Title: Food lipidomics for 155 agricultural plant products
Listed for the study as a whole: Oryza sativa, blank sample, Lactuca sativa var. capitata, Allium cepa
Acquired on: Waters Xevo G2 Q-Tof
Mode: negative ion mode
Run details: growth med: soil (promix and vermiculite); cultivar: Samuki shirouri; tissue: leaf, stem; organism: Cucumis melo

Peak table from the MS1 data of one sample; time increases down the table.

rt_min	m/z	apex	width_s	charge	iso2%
6.56	159.9777	3.3e2	3	-	-
6.56	923.6607	2.2e2	1	-	-
6.56	320.7197	3.2e2	3	-	-
6.56	148.0536	2.8e2	3	-	-
6.56	939.6443	2.2e2	5	-	-
6.57	144.8863	2.5e2	2	-	-
6.57	917.6518	2.2e2	2	-	-
6.57	764.6144	5.2e2	2	-	-
6.58	173.1184	2.6e2	2	-	-
6.58	693.4445	4.7e2	2	-	-
6.58	800.5405	2.8e2	2	-	-
6.59	533.4902	5.9e2	3	-	-
6.59	867.6678	3.0e2	1	-	-
6.59	588.5038	6.7e2	3	-	-
6.59	764.6024	3.4e2	2	-	-
6.59	939.5409	2.4e2	2	-	-
6.59	139.0058	2.4e2	4	-	-
6.59	952.6379	2.3e2	2	-	-
6.59	691.4327	4.9e2	4	-	-
6.60	534.4925	4.3e2	3	-	-
6.60	1418.9073	4.1e2	3	-	-
6.60	697.4871	3.4e2	3	-	-
6.60	543.5407	2.4e2	2	-	-
6.60	758.6690	2.2e2	2	-	-
6.61	322.7194	2.9e2	5	-	-
6.61	466.4655	2.6e2	3	-	-
6.61	159.9776	2.5e2	2	-	-
6.61	588.5150	5.7e2	3	-	-
6.61	693.4541	5.0e2	2	-	-
6.61	545.4996	4.8e2	3	-	-
6.61	142.8814	3.6e2	3	-	-
6.61	320.7164	2.4e2	3	-	-
6.62	697.4765	2.9e2	3	-	-
6.62	937.5365	5.3e2	8	1	-
6.62	695.4610	4.0e2	2	-	-
6.62	1418.9225	3.6e2	2	-	-
6.62	757.6674	6.4e2	3	-	-
6.62	1446.9650	3.8e2	3	-	-
6.62	1057.8041	3.1e2	3	-	-
6.62	134.0367	2.4e2	1	-	-
6.62	130.0403	2.0e2	2	-	-
6.63	670.4593	5.7e2	4	-	-
6.63	691.4432	3.2e2	3	1	-
6.63	856.6770	3.1e2	2	-	-
6.63	1419.9080	2.0e2	2	-	-
6.63	101.9303	4.5e2	2	-	-
6.64	730.6586	5.7e2	3	-	-
6.64	741.6904	5.5e2	2	-	-
6.64	107.0268	2.4e2	2	-	-
6.64	1417.9182	4.2e2	6	-	-
6.64	742.6669	3.1e2	2	-	-
6.64	890.6962	2.5e2	3	-	-
6.64	221.8449	2.1e2	4	-	-
6.65	981.7588	4.0e2	3	-	-
6.65	904.6903	3.0e2	5	-	-
6.65	731.6471	2.1e2	4	-	-
6.65	878.6626	4.1e2	2	-	-
6.65	537.5263	3.8e2	2	-	-
6.65	1418.8944	3.6e2	3	-	-
6.65	142.8837	2.6e2	6	-	-
6.65	800.5379	2.1e2	2	-	-
6.65	617.5510	4.0e2	2	-	-
6.65	905.6927	3.4e2	4	1	-
6.66	693.4523	7.0e2	4	1	-
6.66	880.6618	2.6e2	4	-	-
6.66	982.7527	2.0e2	2	-	-
6.66	672.4752	3.1e2	2	-	-
6.67	877.6782	5.6e2	2	-	-
6.67	732.4485	3.4e2	2	-	-
6.67	764.6102	5.3e2	3	-	-
6.67	695.4596	5.3e2	2	-	-
6.67	1445.9273	7.0e2	2	-	-
6.67	588.5250	2.2e2	2	-	-
6.68	938.5451	5.0e2	2	-	-
6.68	758.6655	2.3e2	2	-	-
6.68	131.0401	2.2e2	2	-	-
6.68	124.0516	2.5e2	3	-	-
6.69	148.0540	5.6e2	2	-	-
6.69	933.5908	3.2e2	2	-	-
6.69	901.6806	2.7e2	2	-	-
6.69	535.5038	2.3e2	3	-	-
6.69	542.5347	6.0e2	3	-	-
6.69	136.0544	2.5e2	6	-	-
6.69	618.5527	2.0e2	3	-	-
6.70	939.5146	3.6e2	2	-	-
6.70	197.8099	6.9e2	4	-	-
6.70	299.1986	6.3e2	3	-	-
6.70	752.6700	4.6e2	4	1	-
6.70	219.8476	3.9e2	1	-	-
6.70	782.6878	2.9e2	3	-	-
6.70	320.7190	2.9e2	2	-	-
6.70	877.6686	2.5e2	1	-	-
6.70	106.0441	2.1e2	2	-	-
6.71	180.8424	5.9e2	5	-	-
6.71	933.6094	2.4e2	2	-	-
6.71	322.7161	2.9e2	3	-	-
6.71	868.6108	2.6e2	3	-	-
6.71	732.4533	2.4e2	2	1	-
6.72	101.9339	4.5e2	2	-	-
6.72	904.6734	2.0e2	1	-	-
6.72	888.6909	6.0e2	1	-	-
6.72	697.4815	4.2e2	1	-	-
6.72	694.4460	3.5e2	2	-	-
6.72	1418.9289	3.1e2	3	-	-
6.73	255.8253	2.0e2	2	-	-
6.73	542.5446	4.8e2	2	-	-
6.73	939.5420	3.6e2	3	-	-
6.73	101.9365	2.6e2	2	-	-
6.73	880.6860	7.4e2	2	-	-
6.73	257.8198	3.3e2	3	-	-
6.74	951.5095	4.6e2	2	-	-
6.75	1419.9232	3.6e2	2	-	-
6.75	1007.7842	2.7e2	1	-	-
6.75	734.4554	2.4e2	2	-	-
6.75	197.8064	6.8e2	1	-	-
6.75	697.4657	3.7e2	2	-	-
6.75	869.6799	5.0e2	2	-	-
6.75	692.4368	3.6e2	6	-	-
6.75	952.5142	2.0e2	1	-	-
6.76	123.0552	3.7e2	2	-	-
6.76	299.2075	2.5e2	2	-	-
6.76	868.5955	2.0e2	6	-	-
6.76	881.6809	4.4e2	3	-	-
6.76	695.4598	4.0e2	4	-	-
6.76	672.4725	3.8e2	5	-	-
6.76	854.6765	2.8e2	2	-	-
6.76	159.9807	2.8e2	4	-	-
6.76	200.8590	2.8e2	2	-	-
6.76	101.9345	2.6e2	4	-	-
6.76	1418.9387	2.5e2	2	-	-
6.77	107.0259	3.9e2	2	-	-
6.77	142.8843	3.0e2	3	-	-
6.77	848.6058	6.1e2	4	-	-
6.77	763.6013	3.1e2	2	1	-
6.77	542.5367	2.7e2	3	-	-
6.78	870.6779	3.0e2	2	-	-
6.78	124.0521	1.9e2	2	-	-
6.78	219.8480	4.1e2	4	-	-
6.80	937.5558	3.2e2	3	-	-
6.80	694.4536	3.0e2	2	-	-
6.80	849.5957	5.2e2	5	1	-
6.80	136.0536	3.8e2	1	-	-
6.80	148.0542	2.8e2	2	-	-
6.80	134.0335	2.5e2	2	-	-
6.81	670.4556	7.1e2	4	-	-
6.81	1417.8937	3.8e2	2	-	-
6.81	159.9766	3.0e2	2	-	-
6.81	121.0428	4.7e2	1	-	-
6.81	142.8790	4.0e2	2	-	-
6.81	136.0494	2.6e2	3	-	-
6.81	800.5499	2.5e2	3	-	-
6.81	939.5315	2.2e2	2	-	-
6.81	696.4806	2.2e2	3	-	-
6.82	732.4444	2.7e2	1	-	-
6.82	1419.9202	4.6e2	5	-	-
6.82	106.0422	3.1e2	3	-	-
6.83	1441.9360	4.9e2	1	-	-
6.83	101.9367	2.6e2	2	-	-
6.83	1033.7941	7.4e2	2	-	-
6.84	694.4510	4.3e2	5	-	-
6.84	697.4851	2.8e2	2	-	-
6.84	563.5355	3.2e2	2	-	-
6.84	320.7205	2.8e2	1	-	-
6.84	257.8205	2.6e2	3	-	-
6.85	563.5492	3.3e2	7	-	-
6.85	142.8839	2.8e2	5	-	-
6.85	121.0415	2.1e2	4	-	-
6.85	547.5052	5.6e2	3	-	-
6.85	106.0390	2.5e2	2	-	-
6.86	671.4615	5.9e2	2	-	-
6.86	219.8432	2.1e2	4	-	-
6.86	937.5242	4.6e2	6	-	-
6.86	938.5462	3.3e2	2	-	-
6.86	1034.7924	2.5e2	3	-	-
6.86	1443.9118	5.9e2	3	-	-
6.86	1420.9319	4.5e2	6	-	-
6.86	1035.7838	4.2e2	2	-	-
6.86	144.8837	3.7e2	3	-	-
6.86	869.6899	3.2e2	2	-	-
6.86	1421.9532	2.3e2	3	-	-
6.87	1447.9543	4.6e2	5	-	-
6.89	299.2036	5.7e2	9	-	-
6.89	1419.9480	5.2e2	4	-	-
6.89	144.8798	4.6e2	3	-	-
6.89	136.0526	2.3e2	3	-	-
6.90	124.0487	3.5e2	4	-	-
6.90	134.8944	2.4e2	2	-	-
6.91	763.6199	3.6e2	2	1	-
6.91	146.9666	2.3e2	5	-	-
6.91	869.6081	2.2e2	1	-	-
6.91	691.4250	5.6e2	2	-	-
6.91	1441.9173	3.1e2	2	-	-
6.91	938.5337	2.9e2	3	-	-
6.91	101.9349	2.4e2	3	-	-
6.91	697.4881	2.1e2	3	-	-
6.92	693.4476	7.1e2	8	-	-
6.92	199.8043	6.0e2	5	-	-
6.92	481.4952	5.8e2	2	-	-
6.92	107.0248	3.3e2	2	-	-
6.92	148.0492	2.3e2	2	-	-
